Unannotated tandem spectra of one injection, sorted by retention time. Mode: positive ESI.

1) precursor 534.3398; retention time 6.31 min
534.338	999
531.831	28
531.332	37
508.201	17
362.196	20
177.111	20
174.132	16
145.122	30
137.059	19
133.084	18
123.041	28
89.059	42
87.046	23

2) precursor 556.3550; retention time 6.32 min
556.352	999
553.340	44
311.184	21
223.094	19
197.077	20
181.086	21
178.095	18
137.056	25
133.085	18
123.041	28
121.063	18
103.075	16
89.060	36
80.950	20

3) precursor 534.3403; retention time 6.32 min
534.338	999
532.333	13
531.333	26
145.126	20
133.084	26
89.062	31
87.064	17

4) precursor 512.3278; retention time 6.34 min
512.325	999
509.821	50
509.311	36
349.211	20
348.814	19
312.076	38
261.109	18
237.108	32
169.093	18
157.101	20
133.086	21
123.083	22
123.045	22
89.060	52

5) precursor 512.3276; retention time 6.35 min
512.325	999
509.820	41
509.311	42
465.285	18
209.080	19
177.113	21
145.123	18
133.086	31
103.075	18
101.096	21
89.060	36

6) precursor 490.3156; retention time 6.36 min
490.314	999
487.799	45
487.298	51
375.221	28
279.090	43
237.105	26
204.042	30
177.109	28
145.123	40
124.085	38
89.060	83

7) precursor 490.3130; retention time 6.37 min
490.312	999
487.802	89
279.093	45
207.101	56
147.103	43
133.084	90
103.075	96
89.059	72

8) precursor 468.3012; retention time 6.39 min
468.303	999
465.799	44
423.171	44
255.132	46
237.108	40
193.084	65
177.088	75
175.031	40
133.088	53
89.061	74

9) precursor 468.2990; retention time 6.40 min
468.299	999
466.291	41
465.787	41
465.291	128
416.252	38
351.185	38
223.090	42
209.073	50
89.061	77

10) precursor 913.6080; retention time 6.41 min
913.607	999

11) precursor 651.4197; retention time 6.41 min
651.413	999
359.208	20
357.148	20
189.146	22
133.087	61
101.095	28
101.059	21
89.060	40
83.086	23

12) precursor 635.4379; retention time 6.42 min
635.432	999
633.382	39
295.150	34
177.112	47
165.090	34
89.061	51
80.946	61

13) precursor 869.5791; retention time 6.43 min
869.582	999
357.144	13
348.947	11
333.200	12

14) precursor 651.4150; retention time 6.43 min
651.411	999
648.910	19
145.127	25
137.057	21
133.084	25
101.095	19
89.060	52

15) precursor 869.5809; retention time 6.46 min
869.582	999
309.171	12
167.071	12

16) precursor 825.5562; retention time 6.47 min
825.554	999
123.082	13

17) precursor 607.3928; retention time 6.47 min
607.386	999
605.329	12
604.370	25
177.110	23
147.102	14
133.086	28
115.082	17
101.096	15
89.060	51
87.080	13

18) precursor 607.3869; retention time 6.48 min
607.385	999
605.392	15
605.357	16
604.363	13
447.251	10
392.250	11
361.236	16
261.104	11
165.087	10
147.100	24
145.124	17
133.088	34
123.042	11
89.060	42

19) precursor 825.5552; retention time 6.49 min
825.557	999
349.158	10

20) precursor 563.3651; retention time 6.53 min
563.359	999
561.333	10
560.855	14
560.353	22
233.193	9
169.120	9
133.086	40
115.111	8
101.097	16
89.059	13

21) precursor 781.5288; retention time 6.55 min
781.530	999
311.148	15
179.116	16

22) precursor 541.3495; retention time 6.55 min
541.346	999
539.337	13
538.835	16
538.332	14
295.156	14
159.139	15
147.104	11
145.120	12
133.087	48
123.043	12
89.061	34

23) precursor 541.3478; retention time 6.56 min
541.345	999
539.340	12
538.338	14
263.202	11
261.102	12
237.103	11
189.149	10
157.017	14
145.120	17
137.057	14
133.085	18
123.043	11
101.096	28
89.060	21

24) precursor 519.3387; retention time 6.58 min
516.325	349
341.164	246
305.130	271
179.110	252
147.101	368
133.086	463
89.060	999

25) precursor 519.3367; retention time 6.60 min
519.333	999
517.326	17
516.317	31
261.105	19
197.083	17
189.148	20
147.102	27
145.120	29
133.085	20
123.041	43
101.098	21
89.062	43

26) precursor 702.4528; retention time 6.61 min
702.444	999
700.454	23
699.429	19
644.013	19
221.114	20
186.125	18
172.107	18
149.101	21
145.124	33
133.086	40
123.044	18
101.097	28
89.059	51
87.079	22

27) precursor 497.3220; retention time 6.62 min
497.322	999
495.259	25
494.311	47
237.110	39
223.089	29
193.082	26
133.089	70
123.042	37
121.064	56
120.053	26
103.075	34
99.045	30
89.060	60
73.029	27

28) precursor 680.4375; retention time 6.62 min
680.436	999
677.424	34
209.078	29
186.124	17
177.119	20
159.138	21
146.126	15
145.123	20
133.086	34
123.044	16
89.061	53

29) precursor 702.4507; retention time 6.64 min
702.445	999
644.014	18
636.410	21
197.083	20
159.136	19
147.103	35
133.088	21

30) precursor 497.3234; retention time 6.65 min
497.323	999
495.316	61
494.816	33
494.318	170
295.152	22
237.111	23
189.114	23
179.067	24
165.056	20
159.137	24
159.035	20
123.045	23
89.061	42

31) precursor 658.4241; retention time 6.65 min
658.422	999
656.742	14
656.366	12
655.917	17
655.406	14
209.074	12
177.115	24
160.143	12
159.140	14
133.086	58
123.043	11
103.076	14
101.097	14
89.061	64

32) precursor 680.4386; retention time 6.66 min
680.436	999
678.435	14
677.432	14
203.166	16
194.121	16
159.141	17
147.100	15
133.090	17
101.096	13
89.061	15

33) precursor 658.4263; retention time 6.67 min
658.423	999
656.397	11
295.142	12
237.119	12
209.082	12
159.139	17
147.103	10
145.122	9
101.096	18
89.061	24
87.084	9

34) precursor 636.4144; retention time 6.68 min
636.408	999
633.408	15
421.237	10
267.119	11
197.081	11
179.113	13
177.115	15
173.120	11
133.088	46
131.107	15
103.078	12
89.060	28
87.045	16
80.951	11

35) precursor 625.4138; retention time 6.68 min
623.036	232
622.032	999
558.022	39
541.013	24
540.010	116
477.992	55
475.998	31
455.991	25
415.975	17
413.980	21
393.973	38
351.962	16
331.958	20

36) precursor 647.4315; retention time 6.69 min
644.428	435
505.298	311
443.299	314
403.230	384
373.216	291
203.164	330
177.112	283
159.140	999
133.089	582
129.094	270
123.081	268
123.041	278
101.097	276
89.062	679

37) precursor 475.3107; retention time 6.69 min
475.308	999
473.285	48
472.799	52
211.100	57

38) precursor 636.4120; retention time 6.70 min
636.409	999
634.393	15
633.898	13
633.394	27
219.024	10
177.109	13
159.140	23
133.088	22
101.097	15
89.061	31
87.064	10

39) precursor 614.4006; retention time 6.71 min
614.396	999
611.889	16
611.374	11
505.306	10
277.134	9
253.105	14
237.106	17
205.142	9
147.104	15
134.090	10
133.088	36
117.092	9
103.077	13
89.058	30

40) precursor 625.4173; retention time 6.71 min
623.035	225
622.032	999
558.018	38
541.012	24
540.009	113
477.991	50
475.996	36
455.992	32
415.975	20
413.978	20
393.973	31
351.963	12
331.955	17
289.946	12

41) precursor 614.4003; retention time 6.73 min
614.396	999
611.387	13
455.162	8
175.096	9
145.125	30
137.057	14
133.087	32
103.075	8
101.096	12
101.061	11
89.061	31

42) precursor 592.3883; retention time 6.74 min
592.383	999
589.865	16
589.388	12
323.151	11
243.118	9
243.035	9
195.101	12
159.138	14
147.103	18
133.088	34
103.076	23
101.096	27
89.060	42
87.045	9

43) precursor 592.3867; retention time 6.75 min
592.382	999
589.876	22
589.374	15
265.096	9
239.092	10
203.168	10
159.140	10
147.101	8
145.124	9
133.086	30
101.061	11
89.061	24
87.063	7

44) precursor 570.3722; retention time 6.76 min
570.370	999
568.685	14
568.372	18
267.119	15
197.081	17
169.090	14
147.105	21
137.059	21
133.088	29
129.095	17
115.076	17
103.077	16
101.060	19
89.062	41

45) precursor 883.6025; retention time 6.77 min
883.603	999
455.232	18

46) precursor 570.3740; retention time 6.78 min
570.369	999
567.857	12
567.352	12
267.124	11
237.112	10
197.076	16
159.140	10
147.103	16
139.008	17
133.088	13
123.044	12
103.076	15
101.061	11
89.060	42

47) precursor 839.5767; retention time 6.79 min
839.575	999
381.185	16
371.158	15
293.133	16
197.077	23
123.043	22

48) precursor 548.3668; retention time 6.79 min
546.287	361
545.848	504
494.009	348
371.166	663
291.160	336
161.123	399
147.101	705
137.057	466
133.087	999
105.071	714
103.076	726
90.067	546
89.060	533

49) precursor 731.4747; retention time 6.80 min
731.468	999
255.124	19
145.124	22
133.088	39
101.099	21
89.062	19
87.082	19

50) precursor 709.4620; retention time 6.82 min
709.456	999
707.451	17
203.167	16
197.080	20
177.114	22
149.061	14
145.125	18
133.087	76
101.098	25
89.061	28

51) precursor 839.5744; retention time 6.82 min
839.574	999
203.167	16
137.059	18

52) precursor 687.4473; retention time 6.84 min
687.442	999
685.426	25
684.939	14
684.453	12
267.124	12
191.126	14
189.151	12
181.082	20
177.115	16
145.124	17
133.085	34
101.094	14
89.060	16
87.045	13

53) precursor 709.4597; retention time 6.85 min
709.455	999
706.442	16
251.127	17
196.072	16
189.153	16
159.131	23
157.102	17
133.089	31
89.061	37

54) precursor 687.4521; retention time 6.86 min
687.449	999
684.933	10
684.436	21
367.268	10
311.146	13
193.089	10
191.131	14
177.107	12
159.142	27
145.126	11
133.090	19
129.093	12
101.100	11
89.061	26

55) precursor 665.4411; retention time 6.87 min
665.435	999
663.440	16
279.171	15
209.082	14
177.115	17
177.090	15
159.141	23
147.103	13
145.126	28
137.060	14
133.088	51
103.077	34
101.097	18
89.061	27

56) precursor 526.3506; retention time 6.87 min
526.349	999
524.665	27
524.329	20
523.837	31
523.343	47
469.299	20
351.179	20
209.084	28
197.079	22
182.092	23
133.086	19
123.043	39
103.075	24
89.059	31

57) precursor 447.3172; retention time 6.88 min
419.184	52
274.229	282
273.226	999
257.223	43
256.219	174
255.216	617
173.138	63
162.136	73
161.134	277
159.120	73
147.119	131
145.105	114
135.121	43
121.104	51

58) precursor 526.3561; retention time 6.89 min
526.352	999
524.667	16
524.346	16
523.850	32
523.349	40
335.186	16
295.161	16
251.134	27
133.091	20

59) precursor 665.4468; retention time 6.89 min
665.445	999
663.438	16
662.448	18
267.122	14
237.116	22
223.103	11
177.118	14
159.139	10
133.089	45
131.110	10
123.045	12
103.075	14
101.062	15
89.063	20

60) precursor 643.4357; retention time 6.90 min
643.430	999
641.418	32
640.911	13
640.399	17
372.173	13
191.132	14
177.116	28
159.139	32
147.105	27
133.089	51
129.096	16
103.079	15
101.098	12
89.062	60

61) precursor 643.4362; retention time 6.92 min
643.432	999
641.426	19
640.423	14
197.084	13
195.103	13
161.133	13
159.144	19
147.106	20
145.129	15
133.088	21
123.045	18
101.100	20
101.062	13
89.063	47

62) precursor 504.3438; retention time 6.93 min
504.339	999
186.045	30
179.111	30
147.105	40
135.122	27
133.089	52
103.080	28
89.062	39

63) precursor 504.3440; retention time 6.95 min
504.340	999
501.332	33
194.106	29
181.091	32
133.088	37

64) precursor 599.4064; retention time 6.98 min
599.402	999
596.392	19
265.259	15
237.119	11
179.122	11
177.120	11
159.142	14
147.105	27
137.060	17
133.091	60
124.048	16
123.085	11
103.078	38
89.062	39

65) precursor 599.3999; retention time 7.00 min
599.395	999
597.387	15
597.313	12
596.899	11
596.393	17
311.179	12
295.162	13
235.157	12
235.132	11
201.049	12
147.103	15
133.088	18
89.060	30
87.045	11

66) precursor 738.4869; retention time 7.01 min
738.486	999
735.481	27
345.238	22
327.184	29
309.165	25
133.087	104
101.061	26
89.061	29

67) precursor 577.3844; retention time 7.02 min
577.376	999
575.376	20
362.123	12
305.136	13
197.078	13
179.105	12
159.139	13
129.090	20
103.080	16
89.061	57
87.046	21

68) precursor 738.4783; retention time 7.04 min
738.476	999
361.242	20
324.157	27
267.123	21
237.113	20
209.118	23
177.113	22
123.042	64
89.061	52

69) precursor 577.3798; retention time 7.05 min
577.377	999
575.375	18
459.199	12
265.106	13
145.124	15
137.056	16
133.086	31
129.091	11
123.082	16
115.113	15
109.075	12
103.076	19
101.062	14
89.061	21

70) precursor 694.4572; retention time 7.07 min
694.451	999
691.449	18
379.166	16
223.095	20
191.129	18
177.093	18
161.096	15
159.140	21
145.123	17
143.108	17
133.090	37
123.040	24
103.072	14
89.062	20

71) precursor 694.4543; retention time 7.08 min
694.452	999
691.444	20
661.478	13
345.239	16
271.117	19
208.137	14
147.103	25
133.086	25
123.042	21
101.100	15
89.061	24

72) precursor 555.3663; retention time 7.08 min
555.365	999
553.270	17
552.361	49
325.162	20
265.146	20
255.115	18
253.107	18
237.112	23
223.094	22
181.084	27
133.087	23
101.095	21
89.061	35
59.051	17

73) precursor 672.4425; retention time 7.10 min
672.438	999
670.750	17
669.421	14
369.189	27
256.829	13
223.093	13
159.138	33
147.102	18
133.087	57
123.043	18
101.097	15
89.061	35

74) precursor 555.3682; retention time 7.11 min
555.364	999
553.363	19
552.848	20
552.364	47
309.166	19
253.141	17
253.104	20
237.112	15
209.076	16
197.084	15
179.107	19
163.074	21
137.060	19
89.060	33

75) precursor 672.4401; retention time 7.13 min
672.440	999
670.768	14
669.431	12
267.121	15
237.112	13
197.079	14
177.114	28
159.138	15
147.102	22
137.059	13
133.086	31
123.083	19
103.076	28
89.061	36

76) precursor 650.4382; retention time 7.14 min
647.450	310
612.919	408
381.179	314
359.215	469
351.178	497
237.112	510
197.051	371
159.140	530
133.087	999
123.046	481
103.075	816
89.060	852

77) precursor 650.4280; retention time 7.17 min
650.424	999
381.189	12
345.245	26
251.126	12
177.115	13
147.105	16
133.088	28
123.045	16
103.076	18
102.069	13
89.062	25

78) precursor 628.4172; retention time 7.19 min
628.411	999
626.722	80
625.033	26
311.146	31
281.136	34
265.111	18
237.110	25
209.079	23
193.089	31
147.103	20
145.126	27
133.086	41
123.043	36
89.062	45

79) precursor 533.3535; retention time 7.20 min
533.353	999
531.387	153
531.325	28
323.228	25
321.136	25
313.180	31
137.057	45
133.086	25
123.043	30
89.061	27

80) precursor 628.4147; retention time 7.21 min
628.411	999
626.734	62
625.397	22
625.040	23
283.122	17
267.123	15
237.111	18
159.139	22
147.101	16
145.122	17
137.056	28
103.077	20
101.097	20
89.059	21

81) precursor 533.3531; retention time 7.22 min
533.351	999
531.391	234
531.339	43
530.345	64
343.230	39
251.134	44
211.097	44
123.042	47
101.098	32

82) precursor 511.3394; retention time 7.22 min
511.337	999
508.322	30
237.111	40
195.100	30
193.084	40
181.084	29
175.130	36

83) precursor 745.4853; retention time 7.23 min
745.486	999
743.806	85
743.475	72
385.189	41
279.116	38
223.107	44
203.168	37
179.071	39
101.099	35
89.060	86

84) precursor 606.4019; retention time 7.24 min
606.398	999
583.048	20
357.241	33
357.161	20
315.192	22
179.106	38
177.110	28
147.105	31
133.087	40
103.071	20
89.060	67

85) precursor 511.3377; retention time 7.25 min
511.337	999
269.134	46
255.121	49
237.113	54
133.086	49

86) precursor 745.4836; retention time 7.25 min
745.488	999
743.467	34
685.300	29
293.140	36
159.140	46
145.123	35
133.088	48
123.046	34
81.035	36

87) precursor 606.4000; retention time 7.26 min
606.397	999
603.389	25
249.124	21
237.112	23
189.153	20
181.089	18
177.112	19
147.101	34
145.124	31
123.041	42
89.060	26
87.047	29

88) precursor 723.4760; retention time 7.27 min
723.474	999
721.463	25
343.225	20
184.075	21
133.087	19

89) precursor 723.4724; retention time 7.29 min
723.474	999
721.523	22
343.214	30
239.092	28
235.129	21
147.101	31
133.088	50
97.102	20
89.060	42

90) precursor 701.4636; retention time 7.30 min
701.458	999
699.783	50
295.158	24
211.097	26
177.092	21
147.103	23
133.083	26
101.096	24
89.061	47

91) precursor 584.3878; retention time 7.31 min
584.383	999
582.706	73
582.379	22
582.023	25
581.374	26
199.095	26
197.087	34
159.139	25
145.085	22
133.084	41
89.061	29

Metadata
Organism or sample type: Diceros bicornis
Acquired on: maXis
Preparation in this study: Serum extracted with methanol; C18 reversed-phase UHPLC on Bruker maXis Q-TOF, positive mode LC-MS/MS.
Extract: methanol
Treatment: undigested
Material: serum
Project: SD Zoo - Rhino serum - 2020
